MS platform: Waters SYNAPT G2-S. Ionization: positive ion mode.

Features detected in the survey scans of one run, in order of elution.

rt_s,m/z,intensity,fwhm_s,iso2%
708,180.067,3.8e2,90,-
708,173.107,3.6e2,28,-
708,206.189,3.0e2,36,-
708,221.141,2.5e2,25,-
712,144.081,9.1e2,179,-
712,151.086,5.2e2,61,-
712,229.069,4.9e2,88,-
712,806.536,3.8e2,52,-
712,149.023,2.5e2,28,-
712,291.157,2.2e2,45,-
715,132.080,6.0e2,32,-
715,192.113,4.3e2,28,-
715,252.971,2.8e2,69,-
715,224.029,2.8e2,93,-
715,402.358,2.4e2,40,-
715,228.232,2.1e2,48,-
720,831.555,9.8e2,13,-
720,180.100,5.1e2,45,-
720,237.148,4.0e2,45,-
720,303.102,3.6e2,40,-
720,366.139,3.1e2,45,-
720,312.907,3.1e2,23,-
720,159.100,2.8e2,44,-
720,181.134,2.6e2,33,-
723,301.158,6.4e2,50,-
723,204.124,5.8e2,52,-
723,175.123,4.2e2,78,-
723,269.206,3.9e2,25,-
723,141.102,3.9e2,88,-
723,259.078,3.2e2,73,-
723,146.094,3.2e2,52,-
723,206.131,3.1e2,23,-
723,399.246,3.0e2,45,-
728,116.107,3.3e2,98,-
728,207.096,2.9e2,88,-
728,126.087,2.7e2,23,-
728,249.146,2.3e2,20,-
732,631.109,4.6e3,25,-
732,164.120,5.9e2,40,-
732,194.120,4.5e2,36,-
732,363.103,4.2e2,68,-
732,287.145,3.6e2,56,-
732,325.270,3.6e2,45,-
732,258.280,3.5e2,43,-
732,817.667,3.5e2,40,-
732,167.081,3.4e2,108,-
732,336.128,3.4e2,33,-
732,175.099,3.2e2,36,-
732,430.241,3.1e2,28,-
736,655.466,6.0e3,16,-
736,820.616,2.8e3,41,18
736,842.600,1.7e3,36,-
736,639.494,1.7e3,16,-
736,230.139,1.1e3,36,-
736,311.126,7.4e2,45,-
736,262.180,6.4e2,227,-
736,172.112,6.3e2,36,-
736,289.155,5.0e2,56,-
736,304.299,4.8e2,89,-
736,176.143,3.4e2,76,-
736,149.071,2.4e2,45,-
736,614.810,2.4e2,20,-
740,108.081,1.1e3,214,-
740,343.073,7.1e2,48,-
740,166.951,3.7e2,64,-
740,239.149,2.8e2,60,-
740,155.117,2.6e2,43,-
743,327.100,1.0e3,36,-
743,161.108,5.3e2,113,-
743,811.481,4.8e2,32,-
743,282.222,4.6e2,20,-
743,152.082,3.9e2,128,-
743,195.122,3.3e2,48,-
748,308.207,6.6e2,60,-
748,188.118,6.1e2,68,-
748,190.134,4.6e2,96,-
748,192.114,4.4e2,76,-
748,760.580,4.0e2,17,-
748,160.087,2.9e2,36,-
748,231.147,2.7e2,28,-
748,559.090,2.3e2,43,-
752,761.568,2.6e3,20,-
752,833.579,1.3e3,17,-
752,393.295,6.2e2,57,-
752,820.628,4.9e2,32,-
752,787.596,4.5e2,32,-
752,174.090,4.1e2,85,-
752,202.133,4.0e2,56,-
752,362.147,3.6e2,43,-
752,227.123,3.6e2,45,-
752,379.115,3.4e2,28,-
752,175.034,3.2e2,48,-
752,206.191,2.5e2,40,-
756,365.100,7.0e2,33,-
756,400.216,5.1e2,65,-
756,782.566,4.9e2,36,-
756,795.508,4.9e2,68,-
756,187.096,4.7e2,85,-
756,199.095,3.1e2,23,-
756,274.096,2.2e2,40,-
756,631.272,1.8e2,36,-
760,125.082,3.3e3,232,-
760,377.119,1.3e3,170,-
760,354.283,1.1e3,65,-
760,130.065,9.0e2,113,-
760,178.159,5.0e2,150,-
760,786.595,4.6e2,36,-
760,216.139,4.3e2,116,-
760,175.086,4.2e2,69,-
760,152.106,3.7e2,48,-
760,376.260,3.7e2,20,-
760,733.533,3.5e2,28,-
760,159.092,3.4e2,76,-
760,262.111,3.3e2,81,-
760,157.082,2.9e2,36,-
760,233.139,2.5e2,20,-
760,286.309,2.5e2,48,-
760,196.145,2.5e2,32,-
765,279.093,2.9e3,273,-
765,125.107,2.5e3,214,-
765,179.064,2.3e3,239,-
765,137.107,1.3e3,222,-
765,677.468,9.5e2,20,-
765,133.076,5.9e2,48,-
765,301.140,5.6e2,88,-
765,173.107,5.2e2,48,-
765,703.485,4.9e2,20,-
765,181.133,3.6e2,60,-
765,584.770,3.4e2,25,-
765,305.098,3.3e2,89,-
765,366.242,3.3e2,25,-
765,204.113,3.2e2,28,-
765,121.076,3.0e2,85,-
765,251.125,3.0e2,41,-
768,333.093,1.6e3,108,-
768,158.096,1.5e3,248,-
768,152.118,8.7e2,65,-
768,331.211,6.9e2,28,-
768,793.598,6.2e2,43,-
768,347.129,4.7e2,145,-
768,245.134,4.5e2,48,-
768,153.113,4.4e2,120,-
768,231.137,3.8e2,35,-
768,130.087,3.6e2,40,-
768,317.048,3.4e2,25,-
768,283.224,2.4e2,32,-
768,228.126,2.4e2,33,-
772,787.585,1.3e3,15,-
772,601.514,6.8e2,41,-
772,134.097,6.2e2,68,-
772,178.133,5.7e2,73,-
772,187.093,5.3e2,93,-
772,269.207,4.0e2,28,-
772,593.217,3.9e2,85,-
772,186.119,3.4e2,36,-
772,396.872,3.2e2,16,-
772,243.085,3.0e2,28,-
772,361.242,2.6e2,36,-
776,111.092,1.4e3,125,-
776,326.376,9.6e2,116,-
776,175.124,7.3e2,28,-
776,218.108,7.0e2,57,-
776,139.098,6.2e2,157,-
776,208.144,4.2e2,56,-
776,207.094,4.0e2,16,-
776,133.087,3.8e2,23,-
776,203.014,3.4e2,101,-
776,366.138,3.4e2,40,-
776,312.164,3.3e2,20,-
776,180.101,3.2e2,45,-
776,126.092,2.2e2,28,-
780,132.078,6.4e2,64,-
780,201.111,6.2e2,25,-
780,192.138,5.0e2,64,-
780,165.139,4.9e2,53,-
780,257.098,4.0e2,138,-
780,177.139,3.7e2,113,-
780,206.129,3.5e2,36,-
780,178.098,3.2e2,28,-
785,657.483,5.4e3,12,-
785,705.128,4.7e3,13,-
785,631.467,3.2e3,20,-
785,123.092,2.3e3,244,-
785,138.103,1.6e3,210,-
785,166.108,7.2e2,28,-
785,165.102,5.9e2,64,-
785,180.113,5.8e2,198,-
785,356.189,5.7e2,33,-
785,421.232,5.1e2,96,-
785,147.092,5.0e2,48,-
785,191.093,3.4e2,48,-
785,140.069,3.3e2,36,-
788,191.129,1.2e3,24,-
788,151.087,6.0e2,25,-
788,168.113,5.6e2,24,-
788,181.114,4.8e2,36,-
788,127.087,4.4e2,40,-
788,191.103,3.7e2,48,-
793,165.113,2.9e3,25,-
793,177.114,1.9e3,20,-
793,257.135,1.6e3,20,-
793,107.061,1.5e3,25,-
793,164.127,1.4e3,15,-
793,109.076,1.3e3,239,-
793,102.128,9.5e2,20,-
793,193.131,7.3e2,32,-
793,331.208,6.5e2,133,-
793,691.483,5.8e2,32,-
793,135.092,5.7e2,20,-
793,190.097,5.0e2,48,-
793,226.158,4.9e2,40,-
793,151.098,4.6e2,24,-
793,637.243,4.3e2,20,-
793,182.129,3.8e2,92,-
793,205.144,3.7e2,36,-
793,164.082,3.0e2,32,-
796,274.872,5.9e3,17,-
796,148.087,3.1e3,25,-
796,375.213,2.8e3,117,-
796,194.118,2.3e3,17,-
796,190.912,2.2e3,17,-
796,213.111,2.1e3,29,-
796,290.074,1.9e3,15,-
796,174.938,1.8e3,17,-
796,162.103,1.4e3,190,-
796,166.097,1.2e3,85,-
796,292.072,1.1e3,20,-
796,150.103,1.0e3,234,-
796,421.145,9.0e2,108,-
796,203.128,9.0e2,24,-
796,249.048,8.9e2,24,-
796,381.109,7.8e2,92,-
796,465.171,7.6e2,15,-
796,232.897,6.7e2,24,-
796,174.102,5.8e2,15,-
796,305.156,5.6e2,20,-
796,318.123,5.4e2,72,-
796,154.098,5.0e2,20,-
796,114.893,5.0e2,72,-
796,285.131,4.6e2,68,-
796,352.102,4.0e2,35,-
796,849.435,3.9e2,44,-
796,449.197,3.7e2,92,-
800,394.873,5.5e3,17,-
800,462.859,5.0e3,17,-
800,378.899,4.4e3,17,-
800,446.885,3.3e3,17,-
800,106.951,2.3e3,20,-
800,833.462,2.3e3,12,-
800,834.743,2.3e3,12,-
800,158.964,2.0e3,17,-
800,429.239,1.7e3,20,-
800,362.925,1.3e3,12,-
809,122.964,5.6e3,12,-
809,137.964,5.0e3,17,-
809,182.962,4.5e3,12,-
809,138.972,3.7e3,12,-
809,133.063,2.4e3,22,-
813,108.961,2.6e3,21,-
813,802.797,1.7e3,33,-
817,241.883,3.5e3,12,-
817,213.888,1.9e3,12,-
822,249.872,2.1e3,24,-
822,263.888,1.9e3,32,-
826,111.968,1.7e3,45,-
826,192.922,1.3e3,35,-
829,246.862,1.0e3,32,-
829,114.962,8.3e2,40,-
829,139.963,6.7e2,25,-
829,136.062,5.9e2,12,-
834,142.966,2.2e3,45,-
834,201.956,1.4e3,80,-
834,275.889,1.2e3,41,-
834,258.886,1.1e3,36,-
834,145.930,7.6e2,36,-
837,262.857,1.5e3,44,-
837,172.977,1.5e3,45,-
837,135.992,1.0e3,48,-
837,218.868,8.2e2,36,-
837,279.864,6.6e2,28,-
837,179.063,6.3e2,25,-
837,272.880,4.8e2,21,-
842,276.884,1.2e3,33,-
842,303.883,9.3e2,40,-
842,411.754,7.9e2,32,-
842,188.937,6.4e2,36,-
842,131.962,5.8e2,61,-
842,348.883,3.8e2,48,-
842,260.862,3.7e2,32,-
842,277.893,3.3e2,28,-
842,231.910,2.9e2,16,-
842,269.919,2.6e2,36,-
842,206.949,2.6e2,41,-
846,234.862,1.1e3,32,-
846,322.889,8.8e2,41,-
846,177.902,5.2e2,61,-
846,219.896,4.6e2,51,-
846,149.928,4.2e2,20,-
846,179.990,3.8e2,41,-
846,110.961,3.7e2,51,-
846,323.834,3.2e2,23,-
846,217.892,3.1e2,15,-
846,270.891,3.1e2,25,-
846,260.893,2.9e2,40,-
846,113.951,2.2e2,23,-
850,307.860,1.1e3,36,-
850,149.907,9.2e2,36,-
850,150.914,6.6e2,41,-
850,266.915,6.1e2,28,-
850,173.870,5.5e2,33,-
850,392.815,4.9e2,36,-
850,290.858,4.9e2,25,-
850,255.876,4.1e2,28,-
850,128.971,3.8e2,32,-
850,128.952,2.4e2,28,-
850,189.935,1.9e2,40,-
854,425.782,3.3e2,40,-
854,422.813,2.8e2,23,-
854,172.153,2.5e2,20,-
857,301.076,5.3e2,44,-
857,197.901,3.1e2,33,-
857,256.894,3.0e2,36,-
857,287.101,3.0e2,33,-
857,373.817,2.2e2,31,-
857,128.071,2.0e2,36,-
862,132.078,2.8e2,28,-
865,408.784,4.0e2,40,-
865,408.853,2.8e2,28,-
865,174.992,2.5e2,31,-
865,396.789,2.2e2,48,-
865,251.162,2.1e2,28,-
870,270.887,4.2e2,28,-
870,193.131,3.4e2,44,-
878,357.836,3.3e2,36,-
878,325.860,2.2e2,28,-
878,234.942,2.0e2,28,-
